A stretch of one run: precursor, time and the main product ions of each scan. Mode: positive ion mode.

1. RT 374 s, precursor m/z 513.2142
```text
(252.980 183)
(336.073 38)
(337.020 32)
(370.065 120)
(387.174 73)
(390.979 78)
(391.942 23)
(396.072 999)
(397.049 188)
(398.033 27)
(406.980 41)
(421.010 36)
(422.943 52)
(424.930 48)
(441.099 23)
(453.112 61)
(454.055 32)
(459.000 32)
(460.917 37)
(476.951 102)
(477.996 59)
(479.012 80)
(493.169 87)
(494.079 76)
(494.996 210)
(495.329 30)
(496.158 82)
(496.966 114)
```

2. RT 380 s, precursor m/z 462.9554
```text
(221.011 162)
(253.035 83)
(254.934 136)
(277.051 75)
(278.967 144)
(354.969 79)
(359.017 75)
(369.202 75)
(382.971 80)
(384.967 97)
(386.899 134)
(387.978 81)
(389.038 121)
(390.990 104)
(400.962 163)
(402.984 117)
(404.949 105)
(407.020 119)
(415.034 110)
(424.987 148)
(425.219 87)
(426.039 74)
(427.089 162)
(443.041 999)
(443.332 73)
(444.004 349)
(445.023 721)
(446.038 114)
```

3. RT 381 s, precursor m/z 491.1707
```text
(278.993 122)
(281.022 67)
(325.096 224)
(349.972 62)
(386.960 73)
(401.068 88)
(402.912 76)
(405.041 105)
(417.941 61)
(418.996 89)
(427.158 125)
(431.069 70)
(435.182 70)
(439.186 92)
(440.978 78)
(443.210 59)
(445.169 136)
(453.171 154)
(455.179 127)
(456.928 92)
(459.002 69)
(462.149 188)
(471.205 521)
(471.922 85)
(472.219 124)
(473.035 999)
(473.997 183)
(474.991 239)
```

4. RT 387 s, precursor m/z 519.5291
```text
(182.928 53)
(239.054 48)
(263.080 42)
(264.997 41)
(267.139 82)
(281.013 58)
(355.943 48)
(358.335 55)
(365.025 43)
(412.905 78)
(413.854 55)
(428.993 108)
(429.402 40)
(430.941 50)
(433.044 125)
(444.905 256)
(446.008 140)
(446.975 189)
(455.835 40)
(457.148 41)
(466.020 83)
(482.981 139)
(483.908 49)
(499.974 106)
(500.990 999)
(501.999 387)
(502.960 774)
(505.679 72)
```

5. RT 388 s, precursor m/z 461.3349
```text
(193.007 76)
(195.008 77)
(199.017 49)
(200.111 44)
(220.990 216)
(222.973 70)
(235.015 190)
(236.958 47)
(240.984 34)
(253.019 678)
(254.011 69)
(255.006 151)
(278.968 61)
(370.977 48)
(382.983 54)
(384.955 63)
(387.004 60)
(389.035 139)
(407.012 53)
(423.267 46)
(424.994 225)
(426.012 66)
(427.006 113)
(441.206 92)
(441.986 68)
(442.981 999)
(444.017 331)
(444.988 367)
```

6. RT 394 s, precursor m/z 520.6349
```text
(263.000 100)
(280.980 170)
(282.984 94)
(303.041 90)
(356.116 79)
(375.063 88)
(415.036 108)
(429.963 90)
(445.049 228)
(446.916 153)
(459.052 107)
(467.122 171)
(474.075 75)
(483.043 158)
(483.967 76)
(484.255 125)
(484.835 142)
(485.171 190)
(485.938 86)
(486.945 103)
(489.063 71)
(501.013 834)
(501.563 79)
(501.947 487)
(502.263 111)
(502.992 999)
(503.949 383)
(505.012 158)
```

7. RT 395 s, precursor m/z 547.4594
```text
(232.941 91)
(234.960 50)
(292.928 57)
(294.955 35)
(299.944 37)
(332.943 22)
(360.002 196)
(360.971 30)
(361.994 89)
(419.990 999)
(421.015 173)
(421.971 333)
(460.015 73)
(461.024 33)
(461.994 43)
(514.937 106)
(516.941 115)
(527.998 33)
```

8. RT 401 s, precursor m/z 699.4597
```text
(313.118 40)
(338.063 171)
(339.041 67)
(355.103 77)
(356.044 49)
(366.150 46)
(384.075 188)
(419.209 55)
(427.142 61)
(436.140 248)
(437.115 142)
(438.093 63)
(462.135 138)
(463.176 224)
(464.081 63)
(480.151 937)
(481.128 999)
(482.164 210)
(574.095 80)
(598.071 39)
(637.112 56)
(653.195 114)
(655.142 727)
(656.154 351)
(657.118 95)
(671.153 136)
(672.211 82)
(681.149 220)
```

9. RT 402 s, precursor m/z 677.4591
```text
(288.076 81)
(306.142 129)
(334.073 233)
(335.009 26)
(335.265 29)
(336.072 42)
(344.174 57)
(359.114 55)
(377.092 49)
(405.132 69)
(488.133 20)
(524.160 390)
(525.151 103)
(534.145 29)
(552.127 505)
(553.125 103)
(556.143 238)
(557.097 40)
(573.147 21)
(604.897 24)
(642.960 23)
(649.149 999)
(650.151 345)
(651.200 47)
(658.960 81)
(659.235 35)
(660.071 40)
(660.940 22)
```

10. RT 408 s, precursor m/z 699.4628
```text
(338.107 86)
(339.122 83)
(384.117 95)
(403.042 52)
(436.101 169)
(437.137 70)
(462.142 66)
(463.213 130)
(464.130 56)
(480.153 999)
(481.140 753)
(482.160 88)
(574.087 63)
(592.240 62)
(635.204 90)
(637.111 57)
(638.094 57)
(653.156 214)
(654.097 178)
(655.109 807)
(656.099 300)
(657.162 61)
(663.001 84)
(663.921 56)
(671.157 178)
(679.965 134)
(681.055 352)
(682.137 74)
```

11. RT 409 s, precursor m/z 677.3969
```text
(288.047 86)
(306.066 100)
(334.055 202)
(335.135 90)
(459.127 77)
(489.012 80)
(524.148 283)
(525.219 119)
(552.125 388)
(553.149 226)
(556.186 93)
(557.101 79)
(570.937 74)
(602.951 93)
(606.970 77)
(614.986 81)
(622.880 115)
(641.015 195)
(642.050 73)
(649.126 999)
(650.161 314)
(657.978 375)
(658.205 72)
(658.963 512)
(659.168 376)
(660.081 311)
(660.883 211)
(661.089 83)
```

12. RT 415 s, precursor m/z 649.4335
```text
(209.015 34)
(273.055 75)
(283.996 60)
(288.081 262)
(306.100 612)
(307.092 110)
(316.065 35)
(344.044 58)
(359.063 75)
(361.777 57)
(362.119 46)
(362.965 29)
(377.138 143)
(431.080 49)
(506.148 89)
(524.125 999)
(525.124 263)
(526.132 44)
(535.102 27)
(556.099 430)
(557.094 68)
(584.098 35)
(612.018 44)
(613.046 53)
(621.142 26)
(629.943 29)
(631.181 94)
(633.039 38)
```

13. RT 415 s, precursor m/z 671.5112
```text
(313.058 35)
(328.028 23)
(338.115 68)
(384.071 101)
(399.114 33)
(436.081 34)
(437.133 300)
(438.082 42)
(439.148 21)
(463.130 95)
(480.150 154)
(481.110 999)
(482.118 421)
(483.145 74)
(506.147 22)
(546.136 30)
(578.041 25)
(594.334 22)
(611.136 21)
(626.136 31)
(627.130 518)
(628.166 111)
(629.111 56)
(629.648 29)
(653.218 65)
(654.143 24)
```

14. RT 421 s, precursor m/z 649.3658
```text
(272.990 77)
(274.079 75)
(288.137 162)
(306.153 360)
(307.236 91)
(345.167 100)
(363.163 94)
(514.105 65)
(524.198 484)
(525.166 145)
(556.134 305)
(583.152 203)
(584.155 100)
(585.171 147)
(601.166 505)
(602.178 246)
(603.135 454)
(604.125 122)
(611.117 512)
(612.085 343)
(613.054 321)
(614.057 81)
(621.120 319)
(629.092 999)
(630.093 436)
(631.085 567)
(632.011 125)
(633.195 88)
```

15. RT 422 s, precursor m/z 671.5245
```text
(267.042 34)
(325.002 38)
(330.106 42)
(338.099 34)
(374.082 75)
(384.105 132)
(399.224 36)
(403.156 70)
(422.020 65)
(429.116 34)
(436.129 49)
(437.105 171)
(438.099 36)
(463.172 80)
(480.103 94)
(481.129 999)
(482.129 212)
(598.905 34)
(610.055 84)
(627.138 271)
(628.070 103)
(634.895 58)
(637.159 37)
(652.008 116)
(653.076 222)
(654.061 106)
(654.895 95)
(655.212 35)
```

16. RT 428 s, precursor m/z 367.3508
```text
(194.999 358)
(196.045 49)
(281.052 999)
(282.043 159)
```

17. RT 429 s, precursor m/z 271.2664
```text
(135.022 129)
(145.053 209)
(157.191 137)
(161.005 199)
(174.209 214)
(181.022 119)
(184.084 138)
(185.082 401)
(195.065 132)
(201.115 105)
(209.084 145)
(210.147 310)
(211.048 446)
(213.098 465)
(223.967 98)
(227.079 220)
(235.147 113)
(239.168 205)
(240.989 291)
(241.147 232)
(242.095 312)
(242.928 234)
(243.153 187)
(251.075 999)
(252.116 141)
(253.107 211)
(254.053 120)
(257.147 173)
```

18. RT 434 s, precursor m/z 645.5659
```text
(256.138 99)
(284.050 49)
(302.089 347)
(303.058 113)
(327.112 22)
(362.122 33)
(373.123 78)
(374.133 27)
(441.134 29)
(459.244 44)
(460.172 24)
(474.136 30)
(520.103 999)
(521.127 119)
(522.134 21)
(599.101 54)
(600.255 37)
(617.093 39)
(618.254 26)
(627.172 29)
```

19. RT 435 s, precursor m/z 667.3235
```text
(267.034 35)
(313.106 22)
(338.109 53)
(339.055 28)
(366.072 30)
(384.099 264)
(385.166 80)
(395.158 27)
(437.139 150)
(438.152 38)
(463.135 108)
(481.118 999)
(482.119 229)
(483.120 25)
(542.102 67)
(568.207 27)
(623.147 584)
(624.099 250)
(625.101 39)
(649.182 79)
(650.218 30)
```

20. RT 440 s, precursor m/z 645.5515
```text
(188.028 21)
(256.153 142)
(257.107 34)
(284.122 74)
(302.078 425)
(303.092 115)
(344.068 37)
(362.099 33)
(373.142 104)
(459.147 22)
(520.147 999)
(521.151 216)
(522.207 24)
(599.161 50)
(600.247 22)
(617.077 65)
```

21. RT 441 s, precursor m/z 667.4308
```text
(313.041 46)
(338.117 75)
(366.093 25)
(384.100 221)
(385.139 66)
(395.104 24)
(437.119 139)
(438.072 35)
(463.108 71)
(481.129 999)
(482.120 320)
(483.111 43)
(542.153 72)
(568.154 26)
(623.147 628)
(624.130 253)
(625.168 21)
(649.185 87)
(650.181 38)
```

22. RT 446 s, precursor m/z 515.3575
```text
(184.022 65)
(201.026 999)
(202.001 61)
(277.187 54)
(279.015 100)
(293.109 963)
(294.119 224)
(311.129 274)
(333.991 58)
(337.100 91)
(338.120 38)
(355.077 372)
(356.130 112)
(359.119 31)
(442.118 33)
(460.209 50)
(463.054 34)
(471.179 574)
(472.243 87)
(478.234 64)
(478.994 71)
(481.197 76)
(495.917 37)
(496.211 116)
(497.018 61)
(497.280 52)
(499.094 109)
(507.178 34)
```

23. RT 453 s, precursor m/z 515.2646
```text
(201.009 999)
(202.025 82)
(260.968 145)
(265.142 59)
(276.937 78)
(278.974 233)
(280.923 67)
(293.104 592)
(294.019 70)
(311.183 95)
(355.110 335)
(356.080 62)
(357.115 82)
(361.093 84)
(417.116 67)
(459.003 58)
(467.011 65)
(470.069 58)
(471.188 270)
(472.174 152)
(478.994 74)
(480.058 81)
(495.179 174)
(496.026 156)
(497.219 611)
(497.963 73)
(498.249 118)
(498.989 152)
```

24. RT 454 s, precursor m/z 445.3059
```text
(173.114 42)
(175.079 45)
(189.101 37)
(201.101 32)
(251.146 34)
(253.228 50)
(255.134 31)
(263.068 42)
(267.099 81)
(269.144 184)
(271.134 37)
(273.111 39)
(297.178 29)
(309.160 37)
(319.174 28)
(322.181 28)
(379.226 35)
(380.235 30)
(391.232 64)
(397.145 32)
(407.251 48)
(408.215 33)
(409.225 159)
(410.241 35)
(425.257 220)
(426.281 39)
(427.254 999)
(428.254 271)
```

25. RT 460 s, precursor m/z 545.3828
```text
(199.035 224)
(213.001 40)
(231.038 461)
(293.140 506)
(294.147 154)
(311.156 126)
(337.090 24)
(355.105 233)
(356.075 59)
(446.068 29)
(469.179 119)
(501.192 134)
(502.236 53)
(513.134 999)
(514.140 236)
(515.175 20)
(527.183 151)
(528.051 26)
(529.115 34)
```

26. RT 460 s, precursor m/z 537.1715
```text
(276.964 265)
(277.952 98)
(278.975 999)
(280.049 112)
(281.001 577)
(281.957 111)
(282.986 186)
(283.993 29)
(297.081 50)
(375.086 21)
(402.053 24)
(413.983 20)
(431.058 24)
(440.126 20)
(474.022 21)
(483.073 24)
(490.166 22)
(492.053 23)
(492.325 27)
(517.950 22)
(519.057 60)
(519.979 36)
(520.339 23)
(521.201 21)
(535.428 22)
```

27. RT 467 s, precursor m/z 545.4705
```text
(198.993 255)
(231.019 445)
(253.119 129)
(255.023 253)
(291.127 176)
(293.098 595)
(311.227 202)
(355.142 491)
(397.118 428)
(414.072 143)
(459.224 184)
(483.067 192)
(498.968 210)
(500.936 135)
(501.210 150)
(502.230 130)
(508.036 146)
(508.991 298)
(513.192 999)
(514.128 149)
(515.183 239)
(526.133 314)
(526.790 125)
(527.150 573)
(527.893 220)
(528.094 211)
(528.936 241)
(529.152 166)
```

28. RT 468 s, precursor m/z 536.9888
```text
(256.982 50)
(276.966 692)
(277.955 128)
(278.992 999)
(280.037 175)
(280.982 650)
(281.943 40)
(282.966 162)
(297.070 67)
(333.108 28)
(492.112 22)
(494.027 25)
(516.879 22)
(518.234 25)
(518.886 66)
(520.147 33)
```

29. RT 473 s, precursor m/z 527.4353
```text
(271.069 21)
(273.154 23)
(275.103 88)
(276.018 30)
(278.978 310)
(279.910 50)
(281.046 43)
(287.022 23)
(294.967 999)
(295.969 130)
(296.933 311)
(311.076 23)
(312.964 27)
(350.855 20)
(355.165 26)
(364.928 85)
(394.887 26)
(409.078 25)
(409.432 23)
(411.041 29)
(423.027 26)
(490.990 26)
(509.014 32)
(509.979 30)
(511.183 51)
```

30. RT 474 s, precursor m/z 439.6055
```text
(211.075 63)
(213.084 62)
(249.121 62)
(253.144 59)
(263.093 61)
(265.077 103)
(279.096 71)
(281.131 85)
(283.085 130)
(293.056 59)
(299.109 69)
(307.109 90)
(309.143 96)
(323.150 84)
(333.216 90)
(337.133 93)
(351.203 67)
(363.265 77)
(377.224 117)
(387.198 110)
(403.199 289)
(404.170 64)
(405.233 241)
(411.324 94)
(420.181 176)
(421.213 999)
(422.196 325)
(423.193 485)
```

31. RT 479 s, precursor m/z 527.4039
```text
(193.053 37)
(195.049 37)
(234.986 59)
(273.071 60)
(278.946 465)
(279.977 66)
(281.000 106)
(294.981 999)
(295.970 110)
(296.955 332)
(355.241 38)
(365.004 61)
(381.003 70)
(393.159 81)
(394.267 82)
(394.922 43)
(422.971 185)
(441.167 35)
(457.141 36)
(469.143 38)
(492.206 39)
(493.156 65)
(508.027 82)
(509.145 134)
(509.795 37)
(510.227 93)
(510.931 92)
(511.351 62)
```

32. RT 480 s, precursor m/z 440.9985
```text
(191.127 105)
(253.124 50)
(261.065 62)
(269.141 53)
(273.083 55)
(281.050 57)
(283.132 64)
(285.171 80)
(293.153 54)
(299.109 61)
(307.131 58)
(323.197 77)
(333.099 58)
(335.124 50)
(339.108 51)
(347.180 54)
(351.158 80)
(361.228 48)
(369.113 77)
(377.155 49)
(393.250 91)
(403.206 257)
(404.209 72)
(405.188 251)
(421.230 999)
(422.182 282)
(423.182 867)
(424.254 148)
```

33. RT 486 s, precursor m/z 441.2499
```text
(205.104 183)
(209.093 129)
(223.031 178)
(227.165 115)
(243.150 467)
(247.144 205)
(263.111 177)
(265.108 501)
(281.114 293)
(283.138 390)
(291.081 113)
(299.184 147)
(317.161 223)
(335.175 393)
(351.149 139)
(369.226 153)
(370.186 124)
(387.218 531)
(388.183 123)
(393.208 117)
(403.185 207)
(404.265 219)
(405.233 957)
(406.194 250)
(421.216 999)
(422.247 409)
(423.211 926)
(424.170 152)
```

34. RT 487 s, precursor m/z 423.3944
```text
(215.169 68)
(224.985 56)
(245.090 112)
(247.110 77)
(265.097 125)
(277.106 59)
(281.093 60)
(283.119 109)
(289.091 56)
(291.197 57)
(293.110 60)
(299.093 123)
(307.192 80)
(311.101 81)
(323.183 78)
(325.125 135)
(327.106 57)
(335.092 204)
(347.196 60)
(349.122 74)
(353.216 197)
(387.181 101)
(394.220 75)
(395.233 56)
(404.266 112)
(405.234 999)
(406.165 206)
(407.235 112)
```

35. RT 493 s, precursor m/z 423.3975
```text
(173.060 81)
(243.077 95)
(245.098 82)
(249.140 90)
(263.107 105)
(281.105 173)
(295.108 339)
(299.120 101)
(309.145 84)
(321.069 86)
(323.171 113)
(325.126 97)
(327.166 87)
(333.201 186)
(335.157 516)
(336.153 104)
(351.115 458)
(353.134 392)
(365.168 156)
(369.129 95)
(379.152 80)
(387.228 156)
(393.253 115)
(395.191 82)
(403.172 444)
(404.143 151)
(405.223 999)
(406.214 333)
```

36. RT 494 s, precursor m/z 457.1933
```text
(171.044 90)
(213.123 159)
(215.098 100)
(241.077 147)
(279.153 95)
(281.171 133)
(297.036 93)
(313.148 373)
(315.098 147)
(331.143 96)
(333.142 89)
(341.141 89)
(349.131 135)
(359.100 107)
(377.164 136)
(401.236 110)
(403.237 144)
(409.233 178)
(419.172 254)
(420.183 159)
(421.274 322)
(422.250 155)
(423.265 89)
(437.203 736)
(438.201 349)
(439.212 999)
(440.222 281)
(441.199 96)
```

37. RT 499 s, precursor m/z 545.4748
```text
(198.995 116)
(230.983 999)
(232.017 114)
(293.120 311)
(294.100 55)
(295.134 25)
(355.116 38)
(446.033 26)
(469.176 25)
(501.216 369)
(502.219 97)
(503.192 30)
(513.178 64)
```

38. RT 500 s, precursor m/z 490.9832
```text
(211.053 21)
(227.159 24)
(241.174 26)
(251.050 30)
(269.105 108)
(270.122 42)
(271.197 26)
(279.113 49)
(287.226 117)
(297.127 306)
(298.141 65)
(315.124 999)
(316.100 80)
(319.941 24)
(325.093 35)
(333.106 506)
(334.120 85)
(343.074 221)
(344.228 55)
(361.075 158)
(362.113 37)
(413.159 36)
(427.185 25)
(471.176 49)
(472.188 27)
(472.775 21)
(473.157 61)
(475.062 23)
```

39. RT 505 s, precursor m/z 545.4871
```text
(199.049 122)
(231.057 999)
(232.011 106)
(293.132 391)
(294.141 70)
(311.131 47)
(355.089 42)
(446.042 89)
(447.035 28)
(462.991 22)
(501.163 485)
(502.175 114)
(503.145 51)
(513.155 243)
(514.023 48)
(515.125 30)
(526.120 23)
(527.100 21)
```

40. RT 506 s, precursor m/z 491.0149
```text
(251.132 47)
(253.174 79)
(255.051 34)
(257.141 42)
(269.173 160)
(270.177 41)
(271.176 32)
(280.104 34)
(287.155 100)
(297.135 313)
(298.137 85)
(315.117 999)
(316.105 187)
(325.076 69)
(331.107 28)
(333.101 412)
(334.170 79)
(335.321 32)
(343.109 215)
(344.107 38)
(361.124 185)
(453.196 35)
(454.225 55)
(455.221 46)
(471.227 195)
(472.160 43)
(473.169 155)
(474.127 64)
```

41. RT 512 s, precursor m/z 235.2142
```text
(105.068 77)
(117.048 58)
(119.006 49)
(131.097 142)
(133.121 63)
(135.069 90)
(139.001 120)
(144.074 100)
(147.090 319)
(149.147 63)
(151.093 192)
(157.054 328)
(159.089 999)
(161.069 165)
(162.037 66)
(163.075 59)
(165.062 97)
(175.082 569)
(176.069 295)
(179.069 69)
(185.057 493)
(189.111 789)
(191.076 679)
(193.083 220)
(202.011 59)
(203.060 493)
(207.080 248)
(216.993 62)
```

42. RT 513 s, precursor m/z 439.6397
```text
(186.978 62)
(189.096 53)
(215.044 70)
(221.172 77)
(223.057 43)
(225.116 47)
(233.121 42)
(249.081 47)
(271.080 52)
(277.125 62)
(281.169 102)
(289.120 58)
(307.102 118)
(327.168 40)
(333.202 52)
(337.115 48)
(351.151 97)
(369.092 42)
(377.224 79)
(393.148 77)
(395.173 43)
(403.203 289)
(404.183 66)
(405.209 137)
(420.122 50)
(421.216 999)
(422.213 277)
(423.213 379)
```

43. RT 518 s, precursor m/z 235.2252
```text
(105.107 63)
(117.103 94)
(118.984 61)
(131.103 130)
(133.070 173)
(139.027 235)
(147.158 315)
(151.041 263)
(153.049 57)
(157.028 379)
(158.132 60)
(159.091 999)
(161.092 135)
(165.080 123)
(174.058 58)
(175.068 677)
(176.082 375)
(179.028 74)
(185.089 764)
(187.173 66)
(189.062 767)
(191.147 699)
(193.057 249)
(202.112 105)
(203.053 754)
(207.128 198)
(215.104 167)
(217.091 255)
```

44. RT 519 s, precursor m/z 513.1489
```text
(195.017 108)
(198.987 98)
(262.967 150)
(265.004 190)
(271.010 274)
(273.045 128)
(273.967 266)
(277.945 116)
(278.974 847)
(279.989 178)
(280.994 196)
(293.112 359)
(303.925 147)
(324.073 123)
(333.683 93)
(333.957 470)
(355.159 125)
(377.979 138)
(379.985 999)
(465.988 86)
(468.092 110)
(469.013 149)
(478.147 97)
(483.203 105)
(493.068 132)
(494.083 102)
(495.233 151)
(496.175 318)
```

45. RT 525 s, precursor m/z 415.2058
```text
(115.089 41)
(117.081 35)
(119.097 999)
(120.117 69)
(127.019 62)
(133.027 158)
(151.054 39)
(156.147 23)
(186.929 20)
(246.952 38)
(259.033 61)
(259.777 25)
(277.050 70)
(278.015 35)
(278.974 49)
(294.738 29)
(295.030 180)
(296.052 21)
(297.060 41)
(395.230 32)
(397.085 168)
(398.155 48)
```

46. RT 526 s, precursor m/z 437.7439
```text
(187.135 88)
(225.020 91)
(243.033 81)
(263.076 103)
(271.005 78)
(279.037 113)
(281.112 200)
(291.054 104)
(295.146 102)
(297.068 97)
(299.050 79)
(303.037 291)
(305.129 102)
(307.149 83)
(309.105 83)
(319.121 98)
(333.019 92)
(335.103 85)
(349.062 102)
(351.127 138)
(367.158 133)
(369.163 145)
(391.173 121)
(403.181 262)
(409.281 88)
(419.180 380)
(420.197 111)
(421.243 999)
```

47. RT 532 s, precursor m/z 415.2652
```text
(117.089 31)
(119.089 999)
(127.020 51)
(133.045 87)
(171.042 53)
(191.054 64)
(244.991 34)
(246.809 31)
(247.007 55)
(272.960 37)
(277.016 102)
(279.119 58)
(280.042 50)
(295.044 280)
(317.227 36)
(327.183 45)
(351.991 40)
(354.255 45)
(359.183 56)
(371.064 49)
(373.171 38)
(379.393 33)
(387.191 45)
(392.710 36)
(395.265 159)
(396.222 53)
(397.171 266)
(398.214 117)
```

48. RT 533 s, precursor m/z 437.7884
```text
(173.157 94)
(225.098 75)
(239.105 84)
(257.065 86)
(267.161 79)
(279.077 78)
(281.118 82)
(283.144 244)
(285.131 205)
(295.073 132)
(307.069 157)
(313.233 80)
(321.108 93)
(323.097 102)
(325.134 98)
(337.124 99)
(339.080 92)
(341.213 117)
(367.124 118)
(377.256 82)
(382.183 92)
(385.134 106)
(391.253 222)
(393.251 252)
(401.185 105)
(403.171 237)
(419.173 519)
(421.221 999)
```

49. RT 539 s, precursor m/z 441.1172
```text
(157.116 70)
(225.074 96)
(227.137 61)
(245.111 51)
(255.174 68)
(265.100 63)
(281.096 106)
(283.138 106)
(285.163 59)
(297.151 60)
(299.134 259)
(301.117 57)
(307.148 93)
(317.151 124)
(318.149 52)
(335.128 69)
(369.136 94)
(387.235 214)
(388.282 55)
(393.210 67)
(403.236 240)
(404.241 80)
(405.203 201)
(406.165 65)
(421.210 999)
(422.235 332)
(423.212 731)
(424.229 155)
```

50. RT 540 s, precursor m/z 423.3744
```text
(169.093 83)
(179.141 135)
(217.171 405)
(259.102 106)
(267.130 88)
(277.109 115)
(279.106 98)
(281.097 240)
(283.108 139)
(293.197 91)
(309.107 130)
(317.164 123)
(333.222 136)
(335.128 257)
(339.129 183)
(353.135 129)
(361.155 82)
(365.193 139)
(375.192 86)
(377.216 189)
(387.149 93)
(388.206 84)
(391.182 117)
(403.246 275)
(404.209 256)
(405.214 999)
(406.186 249)
(407.239 107)
```

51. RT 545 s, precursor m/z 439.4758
```text
(161.145 118)
(179.161 94)
(181.139 54)
(193.128 56)
(231.076 54)
(243.091 85)
(253.091 134)
(263.129 62)
(277.189 58)
(279.163 57)
(287.160 97)
(305.169 193)
(306.140 83)
(307.169 82)
(309.139 59)
(313.160 120)
(333.187 78)
(351.124 77)
(375.231 162)
(385.212 130)
(393.187 62)
(403.209 347)
(404.218 141)
(405.193 87)
(420.202 113)
(421.219 999)
(422.165 233)
(423.288 347)
```

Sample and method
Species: Fungi
Instrument: amaZon X
Preparation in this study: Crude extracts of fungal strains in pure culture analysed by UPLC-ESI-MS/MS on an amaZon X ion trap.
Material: crude extract of pure fungal culture
Setting: root endosphere isolate
Method: UPLC-ESI-MS/MS, amaZon X
Dataset: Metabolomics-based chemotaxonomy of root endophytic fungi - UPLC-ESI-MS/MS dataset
